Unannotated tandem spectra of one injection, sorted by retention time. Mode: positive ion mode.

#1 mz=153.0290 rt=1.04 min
70.9570:5 71.9523:3 72.9374:57 79.0182:21 97.0278:4 106.0643:3 106.9999:4 107.0131:10 111.9695:7 113.9643:100 114.9648:2 114.9859:2 115.9657:3 116.0047:4 124.0770:2 125.0240:64 126.0267:2 134.0606:26 135.0650:5

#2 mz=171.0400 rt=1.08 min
81.0340:13 89.9403:7 96.9614:9 97.0294:2 107.0134:27 108.0164:2 109.0288:49 110.0326:5 112.9565:6 125.0240:30 126.0255:2 127.0390:41 128.0420:3 128.9512:7 130.9671:7 134.0592:6 135.0081:6 152.0715:23 153.0187:100 153.0751:3 154.0218:9 158.0835:3

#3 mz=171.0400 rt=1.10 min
79.0179:3 81.0338:13 89.9401:7 96.9609:10 107.0138:27 108.0162:2 109.0292:51 110.0320:5 112.9564:8 125.0242:29 127.0400:48 128.0426:3 128.9514:6 130.9675:7 134.0601:7 135.0088:7 152.0715:22 153.0190:100 153.0719:2 154.0223:10

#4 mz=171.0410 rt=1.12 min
79.0177:3 81.0338:11 84.0801:3 89.9406:19 96.9614:18 107.0132:29 109.0286:57 110.0330:4 112.9564:21 124.0766:3 125.0236:29 126.0282:3 127.0398:50 128.0433:3 128.9502:15 130.9670:19 134.0604:14 135.0100:8 152.0717:40 153.0187:100 153.0744:5 154.0230:8

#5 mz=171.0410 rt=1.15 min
71.9288:6 72.9376:5 81.0341:14 89.9402:46 96.9610:49 97.9642:9 107.0129:29 109.0294:67 110.0329:5 112.9565:60 113.9622:8 125.0240:37 127.0399:48 128.9339:5 128.9509:30 130.9669:45 134.0610:35 135.0078:13 152.0706:84 153.0188:100 153.0736:10 154.0238:9

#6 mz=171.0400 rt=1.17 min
71.9301:12 72.9349:8 81.0344:13 89.0712:12 89.9401:85 96.9615:83 107.0131:29 109.0298:50 112.9566:91 113.9651:8 125.0251:20 127.0398:48 128.9515:62 129.9536:7 130.9670:86 134.0613:38 135.0092:11 135.0644:11 152.0720:96 153.0194:100 153.0749:12 158.0807:9

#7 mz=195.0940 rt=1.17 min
72.9364:9 79.0213:6 81.9508:2 100.9135:4 101.9226:2 110.0726:7 113.9392:2 113.9642:23 115.9379:8 116.9783:2 118.9252:30 133.9489:55 134.9560:34 135.0457:10 135.9576:6 136.9314:11 138.0667:100 139.0697:12 155.9781:3 162.9129:3 167.0577:2

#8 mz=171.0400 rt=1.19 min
71.9292:17 81.0341:8 84.0452:8 89.0722:11 89.9409:100 96.9619:68 107.0138:15 109.0284:43 111.9844:7 112.9571:92 113.9624:10 125.0232:15 127.0396:20 128.9525:50 129.9533:10 130.9672:96 134.0602:35 135.0100:10 152.0717:91 153.0196:69 153.0769:7 158.0793:18

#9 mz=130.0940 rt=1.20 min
56.9660:3 57.0348:5 72.9368:15 84.0419:6 84.0482:6 84.0826:2 85.0288:100 86.0325:7 88.9796:2 89.9369:3 96.9606:13 98.0597:2 108.0164:10 112.0758:15 112.9530:4 113.9640:19

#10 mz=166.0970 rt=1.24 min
96.9610:12 103.0546:6 105.9811:3 114.9863:4 120.0817:100 121.0846:10 128.9515:8 131.0507:4 134.0611:2 134.9208:2 149.9436:2 150.9519:2 152.0715:7

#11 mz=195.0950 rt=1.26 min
72.9363:7 106.9943:5 110.0739:6 113.9637:22 114.9474:3 115.9380:8 118.9249:38 132.9638:3 133.9483:57 134.9567:24 135.0438:25 135.0959:3 136.9337:8 138.0668:100 138.9572:4 139.0603:3 139.0707:4 147.9301:3 151.0914:4 152.9547:3 163.0868:5 181.0979:5

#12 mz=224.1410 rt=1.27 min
58.0649:3 62.0184:3 77.0406:3 79.0555:6 91.0535:5 93.0703:35 97.9693:5 101.9508:4 117.9564:2 119.0532:2 121.0654:31 136.9344:2 137.9642:3 140.9843:4 141.9358:3 141.9581:3 146.9982:3 148.9570:3 150.9517:2 165.0552:100 165.9125:3 166.0602:9

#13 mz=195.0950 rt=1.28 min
72.9378:7 105.9178:3 110.0720:7 113.9379:3 113.9642:29 114.9511:3 115.9398:7 118.9244:35 121.0783:5 133.0713:4 133.9488:41 134.9566:29 135.0450:19 135.0905:4 135.9446:4 136.0481:3 136.9314:13 138.0673:100 139.0690:6 163.0810:3 163.0910:4 181.0996:6

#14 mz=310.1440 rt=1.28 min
97.0283:10 120.0814:24 127.0393:9 132.0810:20 143.0582:6 161.0702:6 162.0938:5 166.0868:51 167.0906:5 178.0867:18 198.0904:4 202.0853:4 214.9448:4 230.9165:20 232.9179:4 244.0952:11 246.1105:14 264.1222:70 265.1282:10 282.1328:9 292.1181:100 293.1212:17

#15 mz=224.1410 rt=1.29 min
79.0544:8 93.0705:33 97.9688:7 101.9486:6 118.9268:2 119.0496:5 121.0640:29 122.0691:4 138.9656:3 141.9365:3 141.9592:2 164.9903:2 165.0552:100 165.9173:4 166.0557:11 178.0860:3 178.9447:3

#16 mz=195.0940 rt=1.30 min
61.0112:3 72.9378:6 100.9156:3 107.0009:4 110.0710:5 110.0802:3 113.9638:26 114.9498:3 115.9389:6 118.9244:30 119.9243:2 133.9486:42 134.9562:23 135.0452:20 136.9314:13 138.0669:100 138.9618:2 139.0710:7 151.0016:3 152.9495:4 163.0880:4 166.0609:2

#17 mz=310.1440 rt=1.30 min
97.0294:9 120.0814:21 127.0404:10 132.0802:16 143.0583:7 161.0655:5 166.0866:37 167.0916:5 178.0872:9 198.0954:6 214.9450:7 230.9169:26 232.9086:14 244.0959:11 245.0795:5 246.1124:16 264.1223:69 265.1259:14 282.1317:6 292.1167:100 293.1223:14 294.1334:5

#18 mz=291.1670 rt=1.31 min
123.0455:3 136.9326:10 139.0388:11 147.0454:6 165.0540:3 202.1087:62 203.1084:7 212.9364:3 214.9454:25 227.0683:3 228.0967:4 231.0665:3 232.8653:4 234.9083:3 244.1199:3 245.0435:100 246.0493:16 250.8808:7 255.0667:16 272.0651:3 273.0745:30 274.0810:3

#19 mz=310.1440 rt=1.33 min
97.0272:8 120.0798:28 127.0393:11 132.0809:28 143.0569:9 144.0816:7 161.0681:11 166.0865:27 167.0919:9 178.0883:17 200.9085:7 212.9043:8 214.9446:8 230.9099:14 230.9215:26 232.9043:14 244.0950:12 246.1116:24 264.1221:87 265.1263:21 292.1183:100 293.1176:20

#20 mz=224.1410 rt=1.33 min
58.0649:5 79.0542:9 91.0532:3 93.0708:35 94.0734:3 97.9709:8 101.9510:3 116.0727:2 117.9539:2 121.0654:29 122.0696:3 133.9512:4 138.9711:4 141.9371:2 141.9599:3 142.9516:3 146.9997:3 165.0551:100 166.0584:12 178.9444:2 185.9146:6

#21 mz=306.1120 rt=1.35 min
120.0800:4 132.0814:3 138.0556:19 139.0394:100 140.0429:12 151.0392:5 163.0387:9 166.0863:5 168.0677:19 168.9182:5 169.0480:3 181.0506:10 195.0686:5 223.0589:4 223.9399:15 230.9156:34 246.1097:4 249.8719:6 264.1228:14 264.9668:11 265.9747:4 292.1194:11

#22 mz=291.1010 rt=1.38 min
147.0450:6 161.0602:4 189.0549:2 214.9458:2 227.0701:3 231.0672:4 245.0450:100 246.0476:15 255.0653:22 256.0693:5 273.0764:32 274.0789:5

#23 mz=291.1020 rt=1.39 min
147.0450:4 161.0602:4 189.0552:3 227.0708:2 231.0643:3 245.0453:100 245.0869:3 246.0483:14 255.0654:23 256.0700:4 273.0759:28 274.0796:4

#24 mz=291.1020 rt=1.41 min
147.0448:5 161.0610:5 189.0554:4 227.0739:2 231.0660:3 245.0449:100 245.0870:2 246.0489:14 247.0500:2 255.0657:22 256.0699:4 273.0765:30 274.0786:5

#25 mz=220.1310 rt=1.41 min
69.0703:3 72.0444:4 85.0653:6 90.0558:100 91.0584:4 95.0494:5 98.0243:12 100.0399:2 103.0761:9 113.0602:3 116.0351:19 124.0765:17 142.0873:12 156.1033:2 160.0975:5 165.0555:2 166.0871:5 174.1130:5 184.0977:43 185.1006:5 202.1082:60 203.1112:6

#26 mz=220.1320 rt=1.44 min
69.0700:2 72.0444:4 85.0652:6 90.0557:100 90.0831:5 91.0588:4 95.0497:4 98.0243:13 100.0400:3 103.0761:9 113.0605:3 116.0350:19 124.0765:16 142.0870:12 160.0973:5 166.0867:4 174.1131:5 184.0976:45 185.1005:5 202.1081:62 202.1493:2 203.1109:7

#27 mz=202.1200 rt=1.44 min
69.0701:5 70.0293:7 72.0446:9 73.0288:14 85.0657:10 86.0971:8 95.0494:17 98.0244:66 100.0397:26 103.0765:5 113.0601:19 116.0349:47 124.0762:67 132.1022:7 142.0872:92 143.0906:8 156.1017:12 160.0973:26 166.0873:12 174.1134:10 184.0969:100 185.1001:9

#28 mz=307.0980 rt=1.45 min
139.0400:100 140.0431:4 151.0405:6 163.0408:11 169.0488:6 181.0493:13 189.0557:2 195.0652:3 223.0612:3 230.9175:12 230.9302:3 269.0378:3 289.0691:4

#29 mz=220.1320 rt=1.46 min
72.0444:4 85.0653:6 87.0809:2 90.0557:100 90.0825:3 91.0584:4 95.0497:4 98.0243:13 100.0397:3 103.0759:9 113.0602:4 116.0351:19 124.0765:16 142.0872:11 156.1025:2 160.0973:5 166.0867:4 174.1132:5 184.0976:46 185.1010:5 202.1080:61 203.1114:7

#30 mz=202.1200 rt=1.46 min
67.0518:5 69.0705:9 72.0447:9 73.0286:10 84.9613:6 85.0653:8 86.0968:11 95.0493:15 98.0240:59 100.0394:22 103.0757:5 113.0605:12 116.0345:40 124.0765:61 142.0868:82 156.1033:13 160.0968:25 166.0881:10 174.1142:9 184.0972:100 185.0994:8 186.1125:8

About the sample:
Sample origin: Camellia sinensis
Material: green tea
Title: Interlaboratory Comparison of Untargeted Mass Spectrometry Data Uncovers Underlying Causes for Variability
